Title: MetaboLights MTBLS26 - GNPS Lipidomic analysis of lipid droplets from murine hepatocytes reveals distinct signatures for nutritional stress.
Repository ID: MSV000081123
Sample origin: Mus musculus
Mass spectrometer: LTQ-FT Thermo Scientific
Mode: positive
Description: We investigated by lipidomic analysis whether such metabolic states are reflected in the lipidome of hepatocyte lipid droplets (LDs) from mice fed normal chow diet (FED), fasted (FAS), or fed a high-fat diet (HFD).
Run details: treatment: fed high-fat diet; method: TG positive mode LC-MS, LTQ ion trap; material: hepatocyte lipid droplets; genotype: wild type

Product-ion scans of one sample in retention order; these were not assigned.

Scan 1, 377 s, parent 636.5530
199.1355	8
261.1020	14
339.2876	32
365.3636	3
437.8182	3
439.3096	7
485.7908	14
498.4984	12
500.1137	16
567.9091	3
568.7273	3
578.2381	7
582.4921	7
601.4838	100
618.5046	6
619.5127	96

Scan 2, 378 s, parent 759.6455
281.0133	100
282.0009	43
298.6772	10
300.1818	3
341.1818	3
355.1396	9
398.3636	3
415.8636	19
429.0909	3
430.1245	21
503.0000	4
503.6046	28
504.1354	6
623.0574	18
632.4546	4
639.1434	9
690.9493	45
713.2728	3
741.4924	6

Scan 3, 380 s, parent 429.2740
115.1015	11
132.0960	12
156.0033	12
172.9945	100
292.9307	2
303.0144	4
340.9326	76
358.8149	6
360.9532	6
371.1399	26

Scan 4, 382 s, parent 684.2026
221.1099	3
267.1171	5
341.0829	28
355.1121	21
370.6957	2
383.2562	3
384.3222	5
428.9403	100
445.0215	5
494.5067	3
615.7707	9

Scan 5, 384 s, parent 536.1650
280.9824	54
298.7221	7
502.8421	33
518.7618	100

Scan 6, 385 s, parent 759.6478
220.8642	12
250.1818	5
281.0681	100
282.2039	59
299.0438	8
341.1167	34
341.7194	16
355.1389	16
356.0450	9
428.9549	18
502.9933	16
504.0144	67
504.8584	7
519.6269	15
551.5052	8
563.0909	4
623.0121	12
633.9608	8
651.5961	7
690.8605	20
691.7051	16
741.5455	3

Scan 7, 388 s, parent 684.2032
267.1003	6
341.0224	33
354.9277	16
383.3203	2
411.2206	2
428.9185	100
615.9903	2

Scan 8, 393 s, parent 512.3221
210.8182	4
222.2727	4
298.9091	4
307.0909	4
326.0483	7
352.2259	8
375.8949	36
376.7273	4
383.9091	5
420.0909	4
443.8215	100
447.3226	16
454.0937	16
465.1398	10
465.9054	14
469.1818	4
471.0875	15
476.2727	4
477.3189	50
493.5939	12
494.1818	5
495.3578	31

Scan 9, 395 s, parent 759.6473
265.3116	7
280.9933	100
282.1235	70
328.0909	4
341.0132	18
341.7273	5
429.1290	7
430.2423	27
477.1818	4
502.9306	25
503.8571	30
519.7662	9
605.6804	10
622.9471	8
690.5954	9
691.7631	6
695.5018	7
741.4745	11
742.6880	9

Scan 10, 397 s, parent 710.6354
393.1241	6
406.0362	4
409.2142	5
411.3407	87
412.4167	4
437.4220	100
439.2571	67
463.3240	8
465.2245	10
467.3146	4
493.3800	10
496.9614	4
547.5610	10
549.5531	19
574.9033	9
577.4916	26
642.0010	16
642.7350	11
647.8238	8
688.5349	12
692.5314	9
693.3732	13

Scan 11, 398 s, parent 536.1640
221.1412	3
281.0087	52
467.8096	5
502.8949	43
518.0939	7
518.7688	100

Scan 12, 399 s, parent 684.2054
221.1533	4
267.0914	7
281.2329	4
325.0316	2
341.0702	30
355.0904	16
358.7271	5
371.0246	2
384.1752	3
410.2886	6
428.9275	100
445.0388	4
666.8724	3

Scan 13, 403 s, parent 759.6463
249.9091	2
264.8567	6
281.0435	100
282.2288	66
325.2727	3
341.0602	15
342.2727	2
355.0932	9
428.8552	6
430.1991	19
462.4106	5
503.8210	23
608.6029	5
622.9091	2
633.0442	4
643.1818	2
676.5808	5
690.8008	46
700.9506	7
725.4546	3
741.2728	2

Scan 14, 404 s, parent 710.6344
411.3192	58
436.4984	4
437.3464	100
439.3477	46
465.4418	14
549.4351	22
551.5444	5
559.0421	5
574.8618	5
577.4557	28
582.3636	2
582.9133	6
584.8641	7
627.8711	3
642.8538	18
662.5065	3
675.0368	4
675.6834	3
693.1381	7

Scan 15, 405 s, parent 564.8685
263.0478	10
267.1818	4
310.2346	17
349.9576	12
428.7110	44
429.2727	5
436.7220	18
466.0909	5
496.7707	100
504.7772	11
505.9500	14
518.5462	28
529.2221	10
537.5455	4
546.4534	48
547.2717	52

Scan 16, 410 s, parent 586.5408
284.8270	15
313.2459	100
341.1818	3
425.3319	20
433.1354	7
439.4815	6
450.9091	3
453.3181	24
460.0467	15
467.5399	22
490.8182	3
505.3243	10
513.3212	8
517.7382	39
518.6978	27
539.8182	4
551.3174	20
568.5455	4
569.4082	6

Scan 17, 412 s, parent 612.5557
222.0995	5
267.0151	4
268.9630	4
280.9832	2
282.1465	3
283.1936	3
313.1826	9
339.1440	11
341.3819	5
354.9541	67
355.9772	45
357.0134	100
370.8751	3
372.9901	3
451.4158	5
488.8079	2
544.0112	5
544.8420	5
577.5508	12
578.9355	2
594.4844	8
595.2850	17

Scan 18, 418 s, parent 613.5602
221.2481	16
221.8948	12
268.0449	9
281.2389	17
281.9062	14
284.3114	8
313.3552	18
339.1746	28
340.0328	14
354.9847	27
356.0485	83
357.0208	100
357.9786	99
374.1229	10
453.9087	10
476.8605	36
487.0534	13
544.4388	12
545.0023	20
578.5925	10
579.9556	11
596.5018	7

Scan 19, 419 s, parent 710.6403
227.0457	4
411.3349	57
433.4967	4
437.3888	100
439.4230	72
465.2672	11
497.2296	6
521.4332	10
549.3587	24
551.4545	2
567.6808	5
574.6375	7
577.4894	47
605.5455	2
642.7509	24
665.4534	6
675.2707	9
692.3196	5

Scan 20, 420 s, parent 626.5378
327.2511	29
353.2761	14
355.2130	8
441.2240	4
451.4110	2
465.3763	100
467.5474	2
493.2928	6
557.9319	6
558.7682	7
591.4810	7
608.5537	6
609.2900	16

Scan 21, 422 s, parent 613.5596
221.2681	8
266.9254	11
268.0931	25
313.2424	14
314.2624	18
339.3207	7
340.3564	10
341.2301	9
342.1764	17
355.1414	57
356.0138	75
357.0808	99
357.9788	100
372.8944	13
424.2384	14
476.9410	27
477.9880	13
484.5925	7
544.8884	76
545.8452	21
578.3224	28
596.2314	11

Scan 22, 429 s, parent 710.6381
410.9096	9
411.4643	33
425.3162	3
437.2722	100
439.2924	33
465.3051	7
506.6857	3
521.6058	7
524.4082	2
549.5215	17
551.5040	2
577.4988	23
584.0426	3
642.5545	6
645.5832	3
664.2192	3
691.8646	4
693.3224	12

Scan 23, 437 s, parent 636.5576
184.0909	4
337.1389	9
341.3152	16
420.4884	11
442.7409	21
477.4081	9
528.9904	16
567.8887	41
568.8662	30
579.3134	8
590.0439	9
592.5840	9
601.5610	92
619.4195	100

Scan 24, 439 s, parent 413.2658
171.0324	7
188.9672	10
276.8990	8
301.0830	100
344.8781	15
394.2913	4
395.2423	6

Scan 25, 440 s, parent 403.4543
129.9528	3
189.9669	15
215.2285	3
226.9979	13
227.8698	3
233.0390	3
266.8998	15
287.0872	5
317.9831	9
318.6863	3
320.8589	4
328.7533	11
329.3642	5
334.3674	15
334.8889	100
335.7898	6
341.3982	4
358.1836	8
361.2199	4
367.2966	9
385.1185	17

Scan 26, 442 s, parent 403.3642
151.0831	9
189.8174	6
216.8881	12
231.1758	4
266.9565	6
276.8299	23
284.2811	19
291.7762	6
313.2727	2
320.9118	16
328.7968	9
334.9591	100
336.3203	5
340.3143	5
356.7713	8
368.1697	7
385.3323	25
385.8624	5

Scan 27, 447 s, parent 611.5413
221.1931	8
222.1033	5
267.0492	11
268.0727	8
281.0186	12
282.1383	7
354.9754	70
356.0108	100
371.1437	4
371.9595	4
415.9929	3
490.1292	2
575.7018	2
576.4379	4
578.0007	3
593.7421	2
594.4528	4

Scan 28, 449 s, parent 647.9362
208.0909	6
249.0821	21
307.2727	6
367.0551	13
376.4017	14
409.3636	6
494.8182	5
511.7535	48
573.6364	7
579.6552	100
629.3197	14
630.0950	68

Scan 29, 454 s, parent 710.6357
409.3255	5
410.4171	5
411.2212	91
437.3738	100
439.1580	29
439.6626	29
447.0010	6
453.4120	4
465.2370	37
467.5036	22
493.3718	6
521.3509	14
531.3970	5
549.5551	31
573.8119	9
574.9091	2
577.4501	38
618.1818	3
650.0477	4
693.3098	19

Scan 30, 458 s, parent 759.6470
281.0521	100
282.0143	37
414.8175	8
415.7731	4
429.0840	21
429.9311	24
502.5988	6
503.9915	63
569.7654	6
622.8196	17
623.5015	10
690.9165	8
713.6836	5
742.2360	9
